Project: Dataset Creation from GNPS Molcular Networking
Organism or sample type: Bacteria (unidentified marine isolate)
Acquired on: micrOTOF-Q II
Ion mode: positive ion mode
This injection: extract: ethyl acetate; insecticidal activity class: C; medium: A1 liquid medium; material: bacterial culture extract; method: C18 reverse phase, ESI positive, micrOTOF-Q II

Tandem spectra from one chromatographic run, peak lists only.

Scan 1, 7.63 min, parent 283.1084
"Peak m/z","rel_int"
"96.0407","87"
"97.0395","3"
"103.0487","4"
"120.0783","18"
"130.0665","5"
"131.0586","11"
"132.0669","30"
"138.0546","6"
"146.0767","3"
"147.0896","100"
"148.0939","9"
"167.0566","4"
"265.1010","5"
"281.1041","3"
"283.1081","47"

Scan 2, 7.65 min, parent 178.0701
"Peak m/z","rel_int"
"89.0299","9"
"90.0385","10"
"91.0487","13"
"95.0466","9"
"103.0516","49"
"104.0467","79"
"105.0673","9"
"106.0597","16"
"108.0669","20"
"109.0753","10"
"115.0534","100"
"116.0521","27"
"117.0555","79"
"118.0619","51"
"119.0557","8"
"120.0708","18"
"121.0605","55"
"131.0639","21"
"132.0697","73"
"141.0481","8"
"142.0571","18"
"160.0723","24"

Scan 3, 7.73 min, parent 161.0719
"Peak m/z","rel_int"
"90.0375","30"
"92.0381","41"
"93.0314","49"
"105.0395","30"
"108.0519","32"
"114.0594","45"
"115.0414","41"
"117.9423","19"
"121.0408","41"
"132.0640","54"
"133.0732","65"
"134.0583","100"
"161.0744","51"

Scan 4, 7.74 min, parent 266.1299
"Peak m/z","rel_int"
"98.0559","7"
"103.0504","4"
"105.0687","3"
"111.0284","2"
"115.0499","9"
"116.0572","3"
"117.0567","2"
"118.0527","3"
"123.0790","10"
"127.0533","2"
"128.0435","9"
"130.0654","2"
"135.0479","2"
"141.0510","2"
"143.0429","2"
"153.0582","2"
"154.0635","19"
"155.0617","7"
"181.0726","5"
"194.1071","2"
"264.1160","5"
"266.1274","100"

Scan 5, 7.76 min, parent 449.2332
"Peak m/z","rel_int"
"128.0107","1"
"174.0485","2"
"185.0394","2"
"267.1266","3"
"271.0714","2"
"279.1726","2"
"284.1299","2"
"294.1544","3"
"297.1603","2"
"300.1127","3"
"312.0537","1"
"316.1175","2"
"319.1950","4"
"322.1604","2"
"357.1184","1"
"367.1413","2"
"390.1436","2"
"433.1331","2"
"446.7445","1"
"446.9833","2"
"447.2049","3"
"449.2346","100"

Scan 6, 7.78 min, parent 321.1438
"Peak m/z","rel_int"
"97.0223","7"
"115.0438","10"
"120.0803","8"
"123.0796","8"
"129.0625","3"
"132.0661","10"
"145.0835","3"
"147.0903","100"
"148.0961","6"
"262.1133","3"
"263.0921","3"
"302.1094","5"
"319.2383","5"

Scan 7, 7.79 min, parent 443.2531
"Peak m/z","rel_int"
"91.0500","23"
"102.0884","81"
"119.0765","26"
"123.0867","23"
"130.0476","23"
"144.1014","25"
"250.2003","25"
"263.0850","24"
"268.0520","21"
"274.1490","45"
"275.1294","30"
"276.1289","24"
"279.1263","26"
"283.1259","51"
"305.1123","22"
"308.1078","23"
"309.1594","31"
"311.1810","100"
"312.0753","27"
"331.1300","52"
"399.1262","23"
"441.2116","100"

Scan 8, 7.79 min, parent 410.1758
"Peak m/z","rel_int"
"93.0570","4"
"98.0962","3"
"119.0779","7"
"121.0942","4"
"122.0703","5"
"123.0711","6"
"141.0973","4"
"142.0480","4"
"149.0789","4"
"256.0418","4"
"266.1184","3"
"271.0873","4"
"286.0107","4"
"324.0947","3"
"370.1708","4"
"377.1383","5"
"378.1428","8"
"379.1286","5"
"392.1236","7"
"393.1509","3"
"408.1437","8"
"410.1796","100"

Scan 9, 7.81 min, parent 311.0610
"Peak m/z","rel_int"
"95.0661","34"
"100.0751","32"
"103.0522","73"
"109.0565","32"
"110.0598","30"
"251.1329","32"
"253.9888","28"
"255.1190","35"
"262.0854","46"
"263.1097","32"
"267.0862","39"
"275.1178","34"
"284.1183","55"
"287.9845","30"
"291.1293","73"
"292.1270","45"
"293.1119","50"
"294.1322","71"
"295.1178","56"
"297.1096","32"
"308.1044","34"
"309.1555","100"

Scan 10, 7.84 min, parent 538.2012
"Peak m/z","rel_int"
"253.9910","37"
"266.1066","33"
"267.0745","41"
"274.1114","34"
"283.0720","38"
"310.0653","100"
"327.1121","39"
"328.0611","86"
"329.0821","42"
"344.0573","39"
"347.0717","33"
"351.0800","39"
"370.1265","45"
"446.1916","36"
"463.1247","45"
"472.1790","34"
"474.1910","57"
"492.2234","42"
"510.2130","40"
"518.2061","37"
"523.2473","39"
"536.2227","91"

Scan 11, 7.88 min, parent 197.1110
"Peak m/z","rel_int"
"102.0395","12"
"105.0446","16"
"107.0695","9"
"108.0486","8"
"109.0530","11"
"114.0473","18"
"115.0514","100"
"116.0535","14"
"121.0620","12"
"127.0496","10"
"128.0594","22"
"132.0505","9"
"135.0907","11"
"140.0542","9"
"141.0504","13"
"142.0575","9"
"154.0621","58"
"155.0689","28"
"165.0580","8"
"167.0635","10"
"181.0778","44"
"182.0888","16"

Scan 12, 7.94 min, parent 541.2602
"Peak m/z","rel_int"
"100.0735","1"
"101.0517","1"
"104.0612","1"
"147.0349","1"
"261.1412","1"
"276.0871","1"
"279.1115","1"
"281.1261","1"
"300.1301","3"
"309.1050","1"
"321.1549","2"
"322.1165","9"
"328.0948","1"
"333.0655","1"
"333.1855","1"
"352.1314","1"
"405.1847","1"
"464.1384","1"
"475.1980","1"
"481.2683","1"
"539.1962","2"
"541.2581","100"

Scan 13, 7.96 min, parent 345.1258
"Peak m/z","rel_int"
"91.0539","5"
"103.0570","4"
"114.0585","3"
"120.0424","5"
"121.0254","6"
"122.0548","3"
"123.0748","5"
"130.0658","5"
"269.0826","3"
"283.0833","4"
"286.6988","3"
"297.1386","3"
"303.0467","3"
"308.1406","3"
"315.1344","5"
"325.2697","3"
"326.1288","6"
"327.1431","3"
"328.1598","5"
"329.1321","6"
"343.1810","17"
"345.1291","100"

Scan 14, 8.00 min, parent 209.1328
"Peak m/z","rel_int"
"92.0492","12"
"93.0551","16"
"94.0594","16"
"95.0057","42"
"98.0558","67"
"103.0501","14"
"108.0763","14"
"109.0833","12"
"110.0592","16"
"112.0248","17"
"114.0920","100"
"115.0543","38"
"121.0695","17"
"123.0966","16"
"133.0723","15"
"134.0830","28"
"136.0894","14"
"138.1237","16"
"140.0442","18"
"146.0822","19"
"149.1050","27"
"150.1042","14"

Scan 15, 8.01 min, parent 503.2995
"Peak m/z","rel_int"
"146.0379","50"
"267.1073","55"
"283.1029","45"
"284.0954","45"
"296.1296","40"
"297.1149","42"
"315.1308","54"
"325.0967","71"
"327.1197","47"
"329.1256","46"
"351.1770","47"
"352.1198","51"
"353.9803","50"
"363.1809","40"
"369.3289","45"
"429.1495","99"
"441.3017","43"
"442.2040","47"
"471.2337","40"
"486.2097","66"
"487.2068","42"
"501.1929","100"

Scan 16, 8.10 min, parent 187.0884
"Peak m/z","rel_int"
"92.0297","19"
"102.0452","12"
"103.0481","22"
"114.0134","14"
"114.0906","11"
"115.0518","100"
"116.0483","63"
"117.0589","12"
"118.0614","23"
"120.0407","11"
"128.0369","12"
"129.0469","34"
"130.0592","16"
"131.0302","11"
"132.0530","25"
"133.0696","9"
"134.0571","8"
"138.0405","5"
"140.1202","5"
"144.9564","5"
"145.0658","13"
"146.0509","10"

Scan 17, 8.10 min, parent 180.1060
"Peak m/z","rel_int"
"89.0365","6"
"90.0250","4"
"91.0390","9"
"93.0679","4"
"94.0713","6"
"102.0447","11"
"103.0518","43"
"105.0408","9"
"106.0753","6"
"108.0921","11"
"109.1020","4"
"117.0470","7"
"119.0669","5"
"120.0589","4"
"121.0619","100"
"124.0401","4"
"131.0473","4"
"137.9207","5"
"138.0938","5"
"139.0105","4"
"141.0115","5"
"162.1353","5"

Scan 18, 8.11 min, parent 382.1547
"Peak m/z","rel_int"
"96.0735","34"
"101.0344","20"
"118.0482","18"
"123.0994","19"
"130.0648","22"
"136.0602","100"
"272.1021","25"
"279.1079","20"
"285.1147","22"
"293.1490","22"
"296.1394","26"
"299.1440","26"
"307.1103","25"
"318.1570","22"
"320.1286","36"
"336.1287","28"
"361.0882","23"
"364.1537","67"
"365.1758","20"
"366.1190","39"
"367.1196","22"
"380.1639","70"

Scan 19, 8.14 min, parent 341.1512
"Peak m/z","rel_int"
"104.0421","7"
"105.0670","9"
"106.0806","8"
"108.0502","9"
"121.0328","7"
"122.0845","9"
"134.0547","10"
"145.0788","7"
"262.1197","14"
"263.1331","24"
"277.1502","29"
"280.9997","10"
"281.1198","12"
"282.1243","14"
"291.0986","7"
"305.1205","11"
"322.1259","8"
"323.0944","8"
"324.1563","9"
"325.1195","14"
"339.1689","38"
"341.1472","100"

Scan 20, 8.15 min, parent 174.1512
"Peak m/z","rel_int"
"103.0470","48"
"112.0106","45"
"113.0317","44"
"114.0474","5"
"130.0573","100"
"135.9372","12"

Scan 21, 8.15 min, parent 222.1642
"Peak m/z","rel_int"
"91.0484","16"
"93.0515","16"
"94.0592","7"
"95.0452","11"
"96.0359","7"
"97.0749","7"
"103.0515","7"
"104.0509","10"
"105.0498","11"
"106.0592","16"
"107.0577","47"
"108.0665","100"
"109.0722","29"
"117.0465","8"
"119.0554","9"
"120.0828","12"
"121.0749","23"
"122.0749","17"
"125.0485","7"
"131.0530","13"
"133.0749","9"
"149.0949","8"

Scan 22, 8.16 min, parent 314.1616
"Peak m/z","rel_int"
"91.0473","46"
"96.0414","29"
"106.0648","27"
"115.0474","24"
"121.0707","32"
"130.0632","24"
"136.0712","25"
"142.0648","34"
"227.1138","24"
"247.7554","24"
"267.1454","24"
"268.0770","39"
"269.1059","29"
"280.1198","27"
"281.0933","63"
"283.1025","100"
"284.1475","42"
"285.0663","31"
"295.1277","29"
"296.1662","36"
"297.1096","36"
"312.1204","68"

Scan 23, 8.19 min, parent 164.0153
"Peak m/z","rel_int"
"92.0451","14"
"94.0192","7"
"96.0312","10"
"102.0411","9"
"103.0528","47"
"104.0490","18"
"105.0694","100"
"106.0637","20"
"106.9898","16"
"107.0595","9"
"108.9022","6"
"118.0253","13"
"118.0860","9"
"120.0494","9"
"121.0406","9"
"122.0762","12"
"130.0621","43"
"131.0727","7"
"136.0577","11"
"137.9504","4"
"146.0578","11"
"147.9150","3"

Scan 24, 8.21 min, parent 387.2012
"Peak m/z","rel_int"
"96.0417","6"
"103.0565","3"
"106.0579","3"
"107.0451","4"
"111.0718","4"
"122.0713","8"
"123.0769","28"
"136.0596","4"
"137.0507","4"
"147.0922","4"
"312.1312","3"
"341.1678","4"
"354.2206","12"
"355.2172","4"
"369.1893","100"
"370.1890","25"
"371.1875","9"
"385.1607","10"
"385.2729","15"
"387.1984","60"

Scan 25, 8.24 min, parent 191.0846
"Peak m/z","rel_int"
"94.0389","4"
"107.0410","3"
"108.0211","100"
"109.0253","12"
"115.0442","3"
"119.0587","18"
"120.0690","4"
"126.0269","9"
"131.0684","6"
"134.0517","4"
"147.0518","6"
"148.0562","5"
"176.0624","5"

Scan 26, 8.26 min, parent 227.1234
"Peak m/z","rel_int"
"86.0531","7"
"91.0457","33"
"93.0484","7"
"95.0542","7"
"96.0874","8"
"100.0712","7"
"107.0490","9"
"109.0873","7"
"115.0543","100"
"116.0584","13"
"118.0628","8"
"119.0528","13"
"123.0030","8"
"125.0260","7"
"128.0384","7"
"136.0225","12"
"154.0618","11"
"155.0524","8"
"164.0954","8"
"166.0486","7"
"167.0677","6"
"209.0929","10"

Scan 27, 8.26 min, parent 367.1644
"Peak m/z","rel_int"
"92.0508","21"
"110.0437","19"
"131.0679","20"
"145.0709","18"
"151.0996","18"
"174.0713","20"
"261.9492","20"
"280.0626","28"
"291.1123","28"
"293.1223","22"
"296.1428","23"
"301.1447","21"
"307.0787","30"
"310.1387","28"
"321.1382","18"
"327.1011","20"
"328.0607","19"
"348.1531","26"
"351.1231","65"
"351.2426","36"
"352.1357","60"
"365.1631","100"

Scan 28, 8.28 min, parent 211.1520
"Peak m/z","rel_int"
"94.0637","5"
"98.0558","100"
"99.0573","9"
"108.0805","4"
"110.0576","12"
"114.0893","55"
"115.0546","7"
"125.0677","7"
"127.0869","11"
"137.0685","4"
"138.1271","27"
"154.0717","3"
"155.1564","6"
"183.1465","6"

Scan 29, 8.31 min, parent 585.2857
"Peak m/z","rel_int"
"101.0818","3"
"147.0900","4"
"271.1389","3"
"278.1134","5"
"284.0095","4"
"316.1743","3"
"334.1219","3"
"339.2485","3"
"340.1006","4"
"355.1153","3"
"373.0116","3"
"374.0936","3"
"376.0623","4"
"377.0394","3"
"401.1582","3"
"413.1737","4"
"424.1312","3"
"451.0538","3"
"488.2018","3"
"566.2494","3"
"583.3122","4"
"585.2811","100"

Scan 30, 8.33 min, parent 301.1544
"Peak m/z","rel_int"
"102.0841","1"
"115.0515","1"
"254.1070","1"
"255.1138","1"
"258.1350","4"
"259.1364","1"
"269.1302","1"
"283.1269","1"
"286.1334","14"
"287.1316","3"
"301.1536","100"

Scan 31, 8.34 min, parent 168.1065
"Peak m/z","rel_int"
"93.9914","20"
"108.0013","41"
"110.0894","35"
"114.0711","60"
"115.0519","100"
"117.0581","53"
"118.0262","75"
"120.0282","41"
"124.0980","49"
"128.9985","22"

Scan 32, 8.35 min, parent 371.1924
"Peak m/z","rel_int"
"91.0529","4"
"95.0046","2"
"96.0631","2"
"98.0553","2"
"136.0631","4"
"159.1180","2"
"161.1213","2"
"239.1333","2"
"265.1117","2"
"270.1099","2"
"275.9980","2"
"298.1585","2"
"322.2478","2"
"338.0941","3"
"340.2637","5"
"348.1281","2"
"351.1665","2"
"352.1493","3"
"353.1128","3"
"355.1709","4"
"369.1690","13"
"371.1920","100"

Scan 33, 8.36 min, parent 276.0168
"Peak m/z","rel_int"
"93.0607","38"
"94.0596","55"
"95.0020","40"
"100.0673","43"
"102.0497","35"
"103.0503","100"
"104.0459","51"
"105.0421","32"
"108.0718","26"
"112.9895","34"
"116.0430","27"
"119.0610","39"
"120.0795","54"
"121.0610","30"
"123.0788","28"
"130.0574","29"
"130.1116","36"
"131.0665","24"
"136.0746","45"
"138.0435","24"
"167.0890","24"
"274.1566","61"

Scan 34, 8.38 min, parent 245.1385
"Peak m/z","rel_int"
"91.0489","5"
"97.0415","3"
"98.0541","19"
"103.0516","50"
"104.0558","5"
"105.0683","4"
"112.0243","5"
"120.0787","100"
"121.0808","10"
"125.0685","7"
"137.0704","4"
"153.0644","5"
"154.0754","16"

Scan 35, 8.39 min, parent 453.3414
"Peak m/z","rel_int"
"91.0414","1"
"100.1064","12"
"103.0693","1"
"111.0448","1"
"120.0792","2"
"122.0637","2"
"139.0596","1"
"208.1066","1"
"252.1075","1"
"275.1367","2"
"279.1480","1"
"288.1102","2"
"310.1265","1"
"326.2615","1"
"336.2194","3"
"407.1726","1"
"433.1777","1"
"435.3346","31"
"436.3328","3"
"437.3281","2"
"451.1838","3"
"453.3401","100"

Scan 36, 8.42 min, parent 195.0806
"Peak m/z","rel_int"
"92.0489","31"
"95.0534","29"
"105.0627","28"
"107.0752","93"
"108.0605","34"
"108.1036","29"
"109.0966","24"
"116.0396","28"
"117.0460","27"
"121.0718","38"
"122.0696","31"
"124.0867","38"
"125.0629","100"
"126.0824","61"
"128.0582","45"
"129.0695","49"
"135.8877","30"
"150.0780","30"
"155.0828","24"
"160.0622","30"
"162.0857","28"
"178.1318","27"

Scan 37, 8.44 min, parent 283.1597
"Peak m/z","rel_int"
"93.0461","10"
"103.0526","17"
"104.0486","12"
"107.0627","8"
"111.0455","9"
"130.0620","23"
"131.0613","14"
"132.0641","11"
"134.0615","8"
"135.0634","10"
"147.0868","23"
"152.0089","10"
"153.0754","8"
"167.0647","10"
"224.1120","10"
"263.0768","15"
"264.0876","13"
"266.0514","8"
"266.1570","12"
"267.1087","100"
"268.1227","8"
"281.1293","23"

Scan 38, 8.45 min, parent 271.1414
"Peak m/z","rel_int"
"91.0485","4"
"93.0562","2"
"103.0493","13"
"108.0644","2"
"109.0725","3"
"111.0551","2"
"114.0338","2"
"115.0658","2"
"116.0569","2"
"118.0614","3"
"120.0512","2"
"121.0663","4"
"122.0604","5"
"130.0644","3"
"132.0717","2"
"133.0799","2"
"135.0590","3"
"160.0978","2"
"253.1204","2"
"254.1312","2"
"269.1319","3"
"271.1411","100"

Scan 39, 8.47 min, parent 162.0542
"Peak m/z","rel_int"
"92.0461","12"
"94.0756","19"
"103.0612","10"
"104.0412","20"
"104.9393","6"
"105.0025","8"
"105.0690","100"
"110.0262","16"
"116.0449","19"
"118.0644","28"
"119.0539","14"
"120.0399","18"
"129.0828","11"
"144.0771","8"
"146.0617","9"
"147.0569","14"

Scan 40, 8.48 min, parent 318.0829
"Peak m/z","rel_int"
"107.0543","5"
"108.0374","7"
"109.0062","4"
"115.0539","4"
"120.0539","6"
"121.0573","6"
"125.0451","4"
"130.0603","10"
"133.0591","4"
"244.0172","9"
"259.0414","100"
"260.0529","27"
"261.0433","7"
"272.0605","4"
"276.0718","31"
"283.1300","5"
"288.1085","4"
"299.1633","6"
"300.1333","12"
"301.1458","16"
"316.1158","13"
"318.0870","39"

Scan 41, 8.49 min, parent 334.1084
"Peak m/z","rel_int"
"105.0761","5"
"107.0439","7"
"108.0794","6"
"122.0734","9"
"123.0735","12"
"153.0237","7"
"259.0544","38"
"260.0416","10"
"263.1099","6"
"270.1089","100"
"271.1121","20"
"272.1017","9"
"276.0659","16"
"285.1273","7"
"301.1583","5"
"304.1142","8"
"315.1431","7"
"316.1932","8"
"318.0796","57"
"319.0871","17"
"319.2664","7"
"332.1275","10"

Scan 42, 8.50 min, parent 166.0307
"Peak m/z","rel_int"
"94.0576","68"
"94.9902","23"
"95.0648","20"
"96.0031","38"
"105.0652","100"
"107.8502","7"
"108.0552","3"
"109.0676","24"
"112.0456","19"
"115.0484","24"
"119.0662","18"
"120.0629","24"
"121.0755","31"
"122.0922","23"
"123.0052","18"
"123.0597","20"
"125.0822","20"
"138.0325","23"
"149.1044","10"

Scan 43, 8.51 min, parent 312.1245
"Peak m/z","rel_int"
"91.0479","22"
"103.0512","15"
"105.0614","24"
"108.0488","36"
"115.0573","22"
"116.0578","9"
"117.0658","100"
"118.0704","17"
"120.0675","7"
"133.0663","8"
"248.1252","8"
"267.0992","9"
"276.1068","53"
"277.1022","16"
"278.0621","22"
"278.9831","8"
"281.1451","9"
"289.1284","9"
"293.1117","19"
"294.1060","7"
"295.1118","15"
"310.1551","13"

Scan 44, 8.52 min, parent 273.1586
"Peak m/z","rel_int"
"92.0453","2"
"93.0520","12"
"94.0602","3"
"96.0449","2"
"103.0525","4"
"105.0730","2"
"107.0500","3"
"108.0695","2"
"109.0697","2"
"118.0538","1"
"119.0612","3"
"120.0481","2"
"121.0736","32"
"122.0790","9"
"135.0813","2"
"136.0536","1"
"158.0891","1"
"172.1089","1"
"256.1502","1"
"257.1199","4"
"271.1350","11"
"273.1575","100"

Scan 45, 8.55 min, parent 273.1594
"Peak m/z","rel_int"
"92.0438","2"
"93.0529","11"
"94.0540","2"
"103.0467","2"
"107.0609","2"
"110.0553","4"
"110.9851","2"
"115.0470","3"
"118.0734","2"
"119.0624","2"
"120.0545","2"
"121.0723","41"
"122.0742","8"
"123.0867","2"
"136.0608","2"
"150.0596","2"
"253.0793","2"
"254.0901","2"
"256.1223","9"
"257.1251","6"
"271.1354","13"
"273.1586","100"

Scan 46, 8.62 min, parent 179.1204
"Peak m/z","rel_int"
"93.0717","32"
"95.0049","23"
"96.0464","27"
"105.0650","20"
"106.0598","26"
"107.0550","24"
"108.0744","28"
"108.9988","21"
"109.0778","46"
"110.0747","22"
"112.0750","21"
"115.0500","21"
"118.0615","29"
"121.0629","100"
"122.0749","24"
"124.0775","22"
"134.1002","21"
"135.0892","65"
"136.0960","32"
"147.0589","19"
"162.0832","24"
"163.1222","20"

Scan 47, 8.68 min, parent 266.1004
"Peak m/z","rel_int"
"103.0496","3"
"107.0345","20"
"108.0401","3"
"109.0487","10"
"115.0524","8"
"116.0507","2"
"118.0539","3"
"121.0613","3"
"130.0623","6"
"134.0448","34"
"140.0474","20"
"141.0478","5"
"149.9996","3"
"151.0302","3"
"152.0615","4"
"165.0269","2"
"167.0642","8"
"182.0497","9"
"205.0783","4"
"206.0804","9"
"207.0879","3"
"266.0991","100"

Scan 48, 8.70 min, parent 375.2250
"Peak m/z","rel_int"
"100.0354","100"
"101.0369","17"
"102.0889","32"
"103.0514","20"
"105.0622","18"
"114.0433","21"
"114.0903","20"
"122.0585","30"
"123.0723","51"
"130.0641","26"
"132.0461","17"
"161.1278","37"
"162.1203","17"
"247.8046","21"
"263.1421","40"
"269.1059","23"
"283.1126","18"
"313.1165","25"
"317.1271","18"
"357.1885","27"
"358.2433","30"
"373.1489","96"

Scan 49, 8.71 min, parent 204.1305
"Peak m/z","rel_int"
"86.0864","38"
"91.0447","37"
"94.0421","34"
"102.0472","38"
"103.0516","100"
"104.0465","44"
"105.0698","68"
"107.0425","32"
"110.0804","32"
"115.0534","35"
"120.0592","50"
"123.0758","32"
"128.0482","34"
"130.0603","75"
"132.0651","57"
"136.0555","43"
"137.8444","31"
"145.0713","32"
"146.0539","39"
"148.0313","34"
"155.0669","31"
"168.0590","44"

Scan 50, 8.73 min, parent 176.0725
"Peak m/z","rel_int"
"89.0360","5"
"102.0434","19"
"103.0512","49"
"104.0487","5"
"117.0541","10"
"118.0620","44"
"128.0419","3"
"129.0425","4"
"130.0633","100"
"131.0629","11"

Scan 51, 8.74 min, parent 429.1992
"Peak m/z","rel_int"
"91.0516","6"
"98.0933","5"
"108.0730","3"
"119.0444","21"
"132.0577","6"
"147.0909","37"
"148.0879","4"
"151.0709","12"
"279.1328","100"
"280.1461","7"
"427.1564","4"
"429.1938","23"

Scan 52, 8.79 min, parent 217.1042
"Peak m/z","rel_int"
"91.0500","5"
"100.0373","10"
"102.0430","3"
"103.0514","36"
"104.0545","4"
"117.0543","6"
"118.0626","79"
"119.0646","6"
"128.0469","4"
"130.0632","100"
"131.0667","11"
"157.0755","13"
"158.0638","6"

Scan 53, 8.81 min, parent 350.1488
"Peak m/z","rel_int"
"81.0389","4"
"103.0519","17"
"107.0493","4"
"108.0552","4"
"122.0702","7"
"123.0708","7"
"130.0632","100"
"131.0698","8"
"132.0916","5"
"147.0826","6"
"169.0736","5"
"269.1283","4"
"286.0954","4"
"289.0311","11"
"305.1137","4"
"307.0309","4"
"308.0404","4"
"330.1668","15"
"331.1650","7"
"332.1603","8"
"333.3035","4"
"348.1752","41"

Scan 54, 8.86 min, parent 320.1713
"Peak m/z","rel_int"
"103.0570","4"
"105.0679","6"
"117.0481","4"
"119.0397","17"
"121.0503","9"
"124.0744","4"
"136.0601","100"
"137.0549","12"
"138.0856","3"
"148.0585","10"
"204.1252","5"
"258.1011","3"
"289.1443","4"
"301.1153","10"
"302.1850","7"
"304.1619","4"
"318.1323","14"
"318.2418","4"

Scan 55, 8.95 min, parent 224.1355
"Peak m/z","rel_int"
"91.0499","48"
"93.0613","6"
"102.0414","13"
"103.0524","87"
"104.0552","36"
"105.0594","30"
"107.0482","100"
"108.0509","14"
"118.0372","12"
"119.0472","37"
"120.0515","15"
"121.0602","33"
"122.0616","7"
"123.0423","4"
"133.0635","18"
"134.0729","18"
"135.0458","28"
"136.0419","5"
"149.0560","4"
"150.0687","20"
"165.0884","48"
"166.0930","8"

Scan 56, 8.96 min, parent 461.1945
"Peak m/z","rel_int"
"84.9913","16"
"100.0452","21"
"103.0484","17"
"124.0757","14"
"130.0595","23"
"157.1040","19"
"250.2093","16"
"267.0829","14"
"270.1072","40"
"271.1010","23"
"284.1237","15"
"285.1230","96"
"286.1443","21"
"297.3421","13"
"303.1157","20"
"316.1626","39"
"328.1663","18"
"339.1303","26"
"442.4120","15"
"444.2774","17"
"459.2160","51"
"461.1964","100"

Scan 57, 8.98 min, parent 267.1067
"Peak m/z","rel_int"
"91.0489","25"
"92.0554","38"
"104.0326","25"
"106.0586","28"
"107.0435","33"
"109.0610","60"
"115.0551","31"
"116.0473","34"
"117.0773","43"
"118.0440","34"
"123.0760","26"
"130.0615","43"
"133.0795","25"
"141.0694","31"
"142.0544","37"
"166.0452","27"
"167.0497","26"
"182.0852","37"
"234.0903","28"
"247.0958","29"
"250.0965","22"
"265.0776","100"

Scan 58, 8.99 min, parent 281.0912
"Peak m/z","rel_int"
"103.0489","23"
"104.0415","20"
"105.0609","25"
"106.0762","21"
"110.0018","20"
"113.0336","22"
"119.0496","22"
"120.0798","27"
"132.0675","36"
"154.0659","24"
"167.0541","21"
"182.1190","24"
"193.0744","21"
"193.9431","20"
"247.0904","20"
"261.0512","21"
"262.1140","21"
"263.1094","59"
"264.0769","33"
"265.1277","58"
"278.8227","27"
"279.1083","100"

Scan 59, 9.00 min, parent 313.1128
"Peak m/z","rel_int"
"125.0720","5"
"137.1044","7"
"281.0895","100"
"282.0941","21"
"284.1698","4"
"311.1598","3"
"313.1100","17"

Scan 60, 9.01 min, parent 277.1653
"Peak m/z","rel_int"
"93.0503","7"
"94.0599","13"
"103.0547","8"
"105.0653","10"
"111.1184","6"
"118.0569","5"
"120.0536","11"
"122.0873","23"
"123.0812","6"
"126.0826","5"
"129.0356","5"
"133.0548","9"
"134.0851","6"
"136.0810","11"
"138.0320","6"
"150.0604","6"
"251.1126","5"
"259.0431","7"
"260.0611","10"
"262.0974","5"
"275.1217","27"
"277.1646","100"
